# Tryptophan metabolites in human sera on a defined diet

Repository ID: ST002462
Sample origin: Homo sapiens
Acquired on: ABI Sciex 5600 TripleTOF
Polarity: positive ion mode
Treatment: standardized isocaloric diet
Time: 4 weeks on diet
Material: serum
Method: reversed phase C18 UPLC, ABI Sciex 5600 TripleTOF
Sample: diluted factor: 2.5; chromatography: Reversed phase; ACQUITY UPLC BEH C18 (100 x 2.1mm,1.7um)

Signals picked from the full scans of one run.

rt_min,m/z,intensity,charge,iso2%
3.61,135.128,1.1e2,-,-
3.61,118.950,1.1e2,-,-
3.61,153.106,1.1e2,-,-
3.61,213.946,1.0e2,-,-
3.61,148.948,1.0e2,-,-
3.61,131.943,6.7e1,-,-
3.61,83.946,6.4e1,-,-
3.61,163.093,4.5e1,-,-
3.64,253.207,1.3e2,-,-
3.64,70.996,5.5e1,-,-
3.68,155.096,1.5e2,-,-
3.68,225.933,1.2e2,-,-
3.68,115.085,1.1e2,-,-
3.68,158.167,9.4e1,-,-
3.68,168.084,7.6e1,-,-
3.68,116.984,7.4e1,-,-
3.72,72.085,2.5e2,-,-
3.72,128.081,1.6e2,-,-
3.72,172.113,6.6e1,-,-
3.72,165.109,5.3e1,-,-
3.72,55.057,4.8e1,-,-
3.72,69.038,3.3e1,-,-
3.76,167.932,2.1e2,-,-
3.76,194.137,2.1e2,-,-
3.76,138.066,1.9e2,-,-
3.76,187.078,1.8e2,-,-
3.76,271.293,1.7e2,-,-
3.76,124.051,1.7e2,-,-
3.76,171.096,1.5e2,-,-
3.76,249.214,1.3e2,-,-
3.76,95.057,1.3e2,-,-
3.76,184.903,1.3e2,-,-
3.76,101.949,1.2e2,-,-
3.76,132.113,1.2e2,-,-
3.76,223.088,1.2e2,-,-
3.76,218.951,1.2e2,-,-
3.76,181.950,1.1e2,-,-
3.76,135.056,9.5e1,-,-
3.76,186.130,8.1e1,-,-
3.76,147.059,8.1e1,-,-
